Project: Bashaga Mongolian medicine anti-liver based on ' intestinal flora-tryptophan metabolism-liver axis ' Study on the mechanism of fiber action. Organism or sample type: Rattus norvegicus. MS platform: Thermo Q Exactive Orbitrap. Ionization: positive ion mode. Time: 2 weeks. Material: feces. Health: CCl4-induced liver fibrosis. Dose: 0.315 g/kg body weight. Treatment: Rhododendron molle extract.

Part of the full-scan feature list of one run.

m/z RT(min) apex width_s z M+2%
112.0183 7.09 2.7e6 82 - -
582.3421 7.16 6.0e6 13 1 -
192.0654 7.19 4.8e6 12 - -
235.1690 7.19 4.5e6 12 1 -
177.1637 7.19 3.1e6 10 - -
211.1480 7.19 2.5e6 8 - -
357.2784 7.23 1.9e9 8 1 4
785.5914 7.23 7.4e8 8 1 14
339.2679 7.23 1.4e8 8 1 3
807.5730 7.23 9.5e7 8 1 16
375.2889 7.23 6.3e7 8 1 3
415.2812 7.23 5.1e7 8 1 3
767.5809 7.23 3.4e7 8 1 16
604.3237 7.23 2.8e7 10 1 7
321.2574 7.23 2.6e7 8 1 -
215.1793 7.23 2.1e7 8 1 -
243.2105 7.23 1.9e7 8 1 -
195.1379 7.23 1.2e7 8 1 -
229.1949 7.23 1.1e7 8 1 -
221.1535 7.23 8.8e6 8 1 -
189.1637 7.23 8.5e6 10 1 -
175.1481 7.23 8.4e6 8 1 -
275.2003 7.23 8.4e6 8 1 -
135.1168 7.23 8.3e6 10 1 -
161.1324 7.23 8.1e6 8 1 -
247.1691 7.23 7.7e6 10 1 -
203.1793 7.23 6.7e6 12 1 -
147.1168 7.23 6.6e6 10 1 -
146.0600 7.23 6.6e6 12 1 -
201.1637 7.23 6.6e6 10 1 -
839.5105 7.23 6.4e6 8 1 53
261.1847 7.23 6.2e6 8 1 -
531.2724 7.23 5.8e6 10 1 30
119.0857 7.23 5.7e6 8 - -
263.2003 7.23 5.6e6 8 1 7
133.1012 7.23 5.3e6 10 1 -
207.1379 7.23 5.2e6 12 1 -
181.1222 7.23 5.0e6 8 - -
118.0653 7.23 4.9e6 12 - -
149.1325 7.23 4.7e6 8 1 -
490.2458 7.23 4.5e6 12 1 41
301.2158 7.23 4.5e6 10 1 -
121.1014 7.23 4.5e6 10 - -
159.1168 7.23 3.7e6 10 - -
187.1480 7.23 3.5e6 8 - -
163.1480 7.23 3.5e6 10 - -
393.2995 7.23 3.4e6 8 1 -
249.1847 7.23 3.3e6 10 - -
431.2564 7.23 3.3e6 8 - -
608.4189 7.23 3.2e6 10 2 -
145.1012 7.23 3.1e6 10 - -
564.3311 7.23 3.0e6 10 1 39
410.3265 7.23 3.0e6 8 - -
823.5414 7.23 2.9e6 10 1 -
620.2986 7.23 2.8e6 10 - -
297.2573 7.23 2.6e6 8 - -
456.3072 7.23 2.6e6 8 1 -
167.1067 7.23 2.5e6 10 - -
131.0856 7.23 2.5e6 8 - -
542.3211 7.26 3.8e6 10 1 -
355.2631 7.30 1.7e7 11 1 60
373.2734 7.30 1.6e7 11 1 -
408.3105 7.30 9.2e6 6 1 -
783.5756 7.30 6.8e6 6 1 -
520.3396 7.30 6.6e6 10 1 -
413.2658 7.30 6.3e6 8 1 -
337.2523 7.30 2.8e6 8 - -
500.2591 7.33 6.7e6 11 1 -
149.0962 7.37 8.3e6 9 - -
427.3571 7.37 4.4e6 11 1 -
263.1641 7.37 3.6e6 9 - -
394.2774 7.40 4.6e6 7 1 -
437.3412 7.40 3.1e6 9 1 -
441.3727 7.40 2.7e6 9 1 -
457.3311 7.48 1.2e7 9 1 -
369.2424 7.48 7.7e6 9 1 -
540.3684 7.55 2.8e6 9 1 -
417.3363 7.55 2.5e6 9 1 -
427.3207 7.59 3.0e6 11 1 -
255.2318 7.66 5.9e6 9 1 -
237.2212 7.66 5.7e6 9 1 -
351.2529 7.66 5.6e6 9 1 3
347.2215 7.66 3.4e6 9 1 -
457.3675 7.69 1.4e7 9 1 5
454.2927 7.69 1.3e7 9 1 4
439.3569 7.69 1.1e7 9 1 -
421.3463 7.69 3.5e6 9 1 -
371.2942 7.80 2.5e7 9 1 4
496.3397 7.88 1.0e7 11 1 4
443.3518 7.95 6.8e6 11 1 -
425.3412 7.95 5.1e6 11 1 -
483.3444 7.95 2.8e6 11 1 -
423.3620 7.95 2.6e6 9 1 -
279.2317 7.99 7.7e6 9 1 -
437.3412 7.99 6.8e6 9 1 -
455.3516 7.99 5.9e6 9 1 -
522.3553 7.99 4.0e6 11 1 -
415.3205 7.99 3.2e6 9 1 -
401.3413 8.02 3.1e6 9 1 -
439.3204 8.10 4.3e6 11 1 -
438.2975 8.13 5.6e6 11 1 -
326.2874 8.21 2.7e6 17 1 -
365.2684 8.24 5.0e6 9 1 -
409.3462 8.28 1.3e7 9 1 -
427.3570 8.28 1.2e7 9 1 -
281.2473 8.28 9.2e6 22 1 -
457.3309 8.28 6.1e6 9 1 -
522.3552 8.28 4.3e6 9 1 -
359.2943 8.28 3.2e6 7 1 -
443.3517 8.31 2.5e7 9 1 5
425.3411 8.31 8.6e6 11 1 -
235.1691 8.31 7.0e6 9 1 -
277.2161 8.35 7.0e6 9 1 -
317.2086 8.35 3.5e6 9 1 -
263.2368 8.50 1.1e7 9 1 -
359.2942 8.50 5.1e6 9 1 -
295.2266 8.50 3.7e6 11 1 -
351.2503 8.50 3.3e6 13 1 -
245.2262 8.50 2.9e6 11 1 -
409.3311 8.61 3.0e6 9 1 -
277.1797 8.64 1.2e7 9 1 -
262.1436 8.64 5.1e6 9 1 -
409.3460 8.68 2.4e7 11 1 -
427.3569 8.68 1.4e7 11 1 -
453.3185 8.68 2.6e6 9 - -
455.3152 8.71 7.3e6 9 1 -
443.3522 8.75 5.6e6 11 - -
425.3411 8.79 1.1e7 11 1 -
383.2942 8.82 5.4e6 9 1 -
401.3048 8.82 2.7e6 9 1 -
459.3466 8.86 2.2e7 9 1 -
441.3361 8.86 2.1e7 9 1 -
379.2840 8.86 1.6e7 9 1 -
423.3255 8.86 9.6e6 9 1 -
177.1638 8.86 3.9e6 11 1 -
409.3310 8.86 2.9e6 9 1 -
351.2891 8.86 2.5e6 9 - -
214.2165 8.89 3.3e6 9 - -
281.2473 8.93 8.7e6 11 1 -
411.3622 8.93 2.8e6 22 1 -
439.3569 8.97 7.0e6 11 1 -
434.2933 8.97 2.6e6 9 - -
457.3675 8.97 2.5e6 11 1 -
427.3569 9.00 1.4e7 9 1 3
445.3676 9.00 3.0e6 9 1 -
149.0234 9.04 2.9e7 9 1 -
279.2317 9.04 5.3e6 13 1 -
279.1589 9.04 4.7e6 9 1 -
297.2422 9.04 3.5e6 11 1 -
205.0859 9.04 3.5e6 9 - -
286.2738 9.08 4.1e6 11 - -
283.2630 9.11 3.0e7 9 1 -
266.2558 9.11 4.9e6 9 - -
487.3756 9.11 2.9e6 17 1 -
359.2941 9.15 3.5e7 9 1 3
341.2837 9.15 7.0e6 9 1 -
429.3184 9.15 5.7e6 9 1 -
455.3516 9.15 4.4e6 11 1 -
483.3443 9.15 2.9e6 9 1 -
441.3361 9.18 1.7e7 9 1 -
423.3255 9.18 3.5e6 11 1 -
482.3238 9.26 7.5e6 11 1 -
353.2673 9.26 3.4e6 9 1 -
265.2524 9.29 8.2e7 9 1 2
283.2630 9.29 7.2e7 9 1 2
247.2419 9.29 1.9e7 9 1 -
398.2197 9.29 7.7e6 9 1 35
286.2737 9.29 4.8e6 9 1 -
466.3052 9.29 3.3e6 9 - -
439.2462 9.29 3.2e6 9 1 33
396.2192 9.29 3.0e6 9 1 -
199.1693 9.29 2.7e6 11 - -
163.1481 9.29 2.6e6 11 1 -
185.1536 9.29 2.5e6 9 - -
181.1587 9.29 2.5e6 9 - -
436.3394 9.33 3.3e6 15 1 -
396.3470 9.33 2.6e6 6 1 -
423.3619 9.36 2.0e7 9 1 5
441.3713 9.36 1.4e7 11 1 5
427.3568 9.40 5.1e7 11 1 4
409.3462 9.40 4.6e7 11 1 4
425.3413 9.40 1.7e7 9 1 -
177.1638 9.40 9.0e6 11 1 -
407.3308 9.40 6.2e6 9 1 -
324.2894 9.43 1.5e7 9 1 -
393.2994 9.43 7.9e6 9 1 -
391.3357 9.43 6.5e6 11 1 -
141.9834 9.43 4.3e6 115 - -
203.1430 9.43 3.1e6 13 1 -
441.3361 9.47 1.8e8 8 1 -
423.3254 9.47 2.4e7 8 1 -
365.3048 9.47 7.5e6 8 1 -
405.3148 9.47 2.7e6 8 1 -
443.3531 9.50 8.5e6 9 1 5
365.2683 9.50 2.7e6 9 - -
399.3255 9.50 2.6e6 19 - -
299.2578 9.61 4.4e7 9 1 2
281.2473 9.61 1.2e7 9 1 -
253.2524 9.61 1.1e7 11 1 -
263.2368 9.61 8.7e6 9 1 -
371.2942 9.61 6.7e6 9 1 -
245.2262 9.61 3.5e6 11 1 -
321.2398 9.61 2.8e6 11 1 -
396.2041 9.61 2.6e6 11 - -
524.3709 9.65 7.1e6 11 1 5
411.3255 9.69 4.5e6 11 1 -
455.3340 9.72 1.6e7 11 1 58
776.5716 9.72 3.2e6 13 1 15
441.3724 9.79 1.1e8 9 1 5
423.3618 9.79 7.4e7 9 1 5
439.3205 9.79 5.9e6 11 1 -
466.3291 9.79 5.0e6 9 1 -
732.5455 9.79 4.5e6 11 1 10
405.3513 9.79 4.2e6 11 1 -
497.3599 9.79 3.6e6 22 1 -
217.1951 9.79 2.9e6 9 - -
203.1794 9.79 2.8e6 9 - -
383.3306 9.79 2.5e6 9 1 -
219.1743 9.79 2.5e6 9 1 -
688.5194 9.83 4.7e6 11 1 11
501.3552 9.83 3.0e6 9 1 -
499.3236 9.83 2.5e6 13 - -
314.3051 9.87 3.2e6 13 - -
429.3362 9.87 2.5e6 11 1 -
644.4934 9.90 5.3e6 11 1 8
269.2474 9.90 5.2e6 11 1 -
280.2633 9.90 4.2e6 11 1 -
293.2473 9.90 3.7e6 9 - -
237.2212 9.90 3.5e6 9 - -
600.4676 9.94 4.6e6 13 1 8
269.2838 9.94 3.5e6 9 1 -
423.2891 9.94 2.9e6 9 - -
391.3205 9.94 2.5e6 11 1 -
407.3154 10.01 1.6e7 9 1 -
512.4157 10.01 4.0e6 11 1 -
556.4416 10.01 3.5e6 13 1 -
425.3412 10.05 1.1e7 11 1 -
591.3653 10.05 3.9e6 9 1 -
379.2842 10.05 3.9e6 9 1 -
437.3623 10.05 3.0e6 24 1 -
468.3895 10.05 2.9e6 13 1 -
569.3834 10.05 2.6e6 9 1 -
495.3080 10.05 2.6e6 9 1 -
300.2895 10.08 3.6e7 9 1 -
263.2368 10.08 1.3e7 9 1 -
355.2840 10.08 1.1e7 9 1 -
337.2735 10.08 1.1e7 9 - -
407.3307 10.08 5.6e6 9 1 -
379.3205 10.08 4.9e6 6 - -
245.2262 10.08 4.9e6 9 - -
439.3204 10.08 3.6e6 9 1 -
419.3244 10.12 3.2e6 9 - -
525.3394 10.12 2.9e6 11 1 -
141.9834 10.15 5.8e6 43 - -
409.3463 10.19 7.5e6 9 1 -
479.3131 10.19 7.1e6 9 1 -
421.3101 10.19 4.0e6 9 1 -
357.2786 10.19 2.5e6 11 1 -
427.3574 10.19 2.5e6 9 1 -
439.3569 10.22 9.4e7 9 1 5
421.3461 10.22 2.8e7 9 1 -
506.3927 10.22 1.1e7 9 1 -
484.4108 10.22 7.4e6 9 1 -
131.5336 10.22 5.6e6 47 - -
462.2738 10.22 3.8e6 6 1 -
219.1743 10.22 2.8e6 11 - -
245.1899 10.22 2.7e6 9 - -
279.2317 10.22 2.7e6 11 1 -
381.3149 10.22 2.6e6 11 - -
267.2682 10.30 6.9e6 9 1 -
331.2241 10.30 6.5e6 13 1 -
425.3412 10.30 6.3e6 9 1 -
263.2368 10.30 5.2e6 19 - -
313.2735 10.30 5.0e6 15 1 -
285.2787 10.30 4.4e6 9 1 -
277.2162 10.30 3.8e6 13 1 -
407.3306 10.30 3.5e6 9 - -
438.3425 10.30 3.4e6 13 - -
281.2474 10.30 3.2e6 15 1 -
141.9834 10.33 1.0e7 11 - -
309.2422 10.33 8.9e6 13 1 -
464.2896 10.40 1.4e7 9 1 -
497.3600 10.40 1.1e7 9 1 -
442.3075 10.40 6.8e6 9 - -
457.3672 10.40 5.9e6 11 1 -
443.3144 10.40 4.2e6 9 1 -
441.2998 10.40 3.4e6 9 - -
394.3162 10.40 3.2e6 11 - -
113.9640 10.40 2.8e6 49 - -
326.3051 10.44 1.9e7 9 1 -
154.9902 10.44 1.2e7 49 - -
131.5336 10.44 7.7e6 53 - -
112.0183 10.48 1.6e7 49 - -
369.3514 10.48 7.5e6 30 1 4
295.2630 10.48 6.7e6 11 1 -
181.0144 10.48 5.8e6 58 1 43
314.3051 10.48 3.3e6 11 1 -
132.5313 10.48 3.3e6 24 - -
342.3001 10.48 3.0e6 11 1 -
113.0170 10.48 2.7e6 47 - -
111.0206 10.51 4.2e7 51 - -
139.9879 10.51 2.9e7 30 1 39
111.5222 10.51 3.8e6 49 - -
207.0174 10.51 2.7e6 62 - -
425.3411 10.55 5.0e7 8 1 -
407.3306 10.55 3.5e7 8 1 -
203.1430 10.55 6.6e6 8 - -
443.3518 10.55 4.6e6 8 1 -
465.3338 10.55 3.7e6 8 1 -
294.2790 10.55 3.5e6 13 1 -
395.3309 10.55 2.7e6 8 1 -
336.2895 10.55 2.6e6 11 - -
409.3468 10.58 1.5e7 8 1 -
427.3575 10.58 1.3e7 8 1 -
440.2894 10.58 6.0e6 8 - -
182.9852 10.58 4.9e6 56 1 93
591.3652 10.58 4.3e6 6 - -
375.3255 10.62 1.9e7 11 1 -
393.2995 10.62 5.1e6 8 1 -
256.2633 10.65 9.9e6 8 1 -
393.3360 10.65 7.4e6 11 1 -
169.9773 10.65 3.5e6 58 - -
372.3469 10.65 3.0e6 11 1 -
309.2422 10.65 2.7e6 8 - -
205.0170 10.65 2.5e6 66 - -
448.2945 10.69 9.3e6 8 1 5
441.3362 10.69 6.1e6 11 1 -
356.3155 10.69 4.2e6 8 1 -
409.3099 10.69 3.9e6 8 1 -
338.3413 10.69 2.7e6 15 1 -
426.3123 10.72 4.1e6 8 1 37
132.5313 10.72 2.6e6 43 - -
423.3617 10.79 1.8e7 11 1 -
340.3208 10.79 4.9e6 6 1 -
441.3725 10.79 4.8e6 21 1 5
567.4034 10.79 3.6e6 9 1 -
394.3312 10.83 3.4e6 9 1 -
314.3051 10.83 2.7e6 9 - -
110.0204 10.86 3.1e7 58 - -
481.3651 10.86 1.2e7 34 1 -
425.3411 10.90 8.0e6 9 1 -
443.3517 10.90 7.1e6 9 1 -
310.6788 10.90 2.9e6 9 - -
478.3052 10.94 7.6e6 9 - -
455.3147 10.94 3.8e6 9 - -
455.3494 10.94 3.8e6 9 1 86
282.2790 10.94 2.6e6 9 1 -
411.3619 10.97 1.6e7 11 1 6
393.3514 10.97 9.2e6 9 1 -
337.1670 10.97 4.1e6 9 1 -
146.1176 10.97 4.1e6 62 - -
256.2634 10.97 3.4e6 11 - -
515.3529 10.97 3.3e6 15 1 -
592.5269 10.97 2.6e6 21 1 -
479.3121 11.01 4.8e6 11 1 -
454.3052 11.01 4.7e6 9 - -
570.5452 11.01 3.6e6 26 1 7
535.3029 11.01 3.2e6 9 - -
527.3551 11.01 2.9e6 9 - -
357.2998 11.01 2.5e6 9 - -
499.3393 11.04 3.4e7 9 1 5
459.3466 11.04 1.4e7 9 1 -
497.3599 11.04 8.3e6 11 1 -
499.3742 11.04 5.8e6 13 1 -
270.2789 11.15 8.4e6 9 1 -
141.9833 11.15 5.3e6 11 - -
477.3580 11.15 3.7e6 9 2 -
484.3519 11.19 4.3e6 9 1 9
297.2785 11.22 6.7e7 9 1 2
336.2892 11.22 3.9e7 9 1 -
265.2523 11.22 1.7e7 9 1 -
247.2418 11.22 5.2e6 9 1 -
283.2628 11.22 4.6e6 9 - -
315.2891 11.22 3.7e6 9 - -
455.3453 11.22 2.5e6 11 2 -
848.6293 11.26 3.4e6 9 1 -
139.9878 11.29 1.2e7 9 - -
483.3808 11.29 6.7e6 9 1 -
141.9834 11.29 4.9e6 34 - -
804.6027 11.29 3.3e6 9 1 -
760.5766 11.33 5.3e6 9 1 9
591.4589 11.33 3.8e6 9 1 -
716.5505 11.37 5.3e6 9 1 10
146.1175 11.37 4.9e6 28 - -
335.2553 11.40 1.2e7 9 1 -
313.2733 11.40 1.0e7 9 1 -
672.5244 11.40 4.5e6 11 1 9
299.2578 11.40 4.0e6 9 1 -
481.3651 11.47 6.3e6 24 - -
441.3725 11.47 4.7e6 15 1 -
628.4987 11.47 4.0e6 13 1 -
370.3314 11.47 3.3e6 9 1 -
476.4097 11.47 2.9e6 11 1 -
423.3619 11.51 4.2e6 11 1 -
584.4727 11.51 3.7e6 11 1 -
328.3208 11.54 3.7e7 9 1 -
446.3387 11.54 5.1e6 6 1 -
540.4467 11.54 3.2e6 9 1 -
468.3209 11.58 1.1e7 9 1 6
284.2946 11.58 4.1e6 9 - -
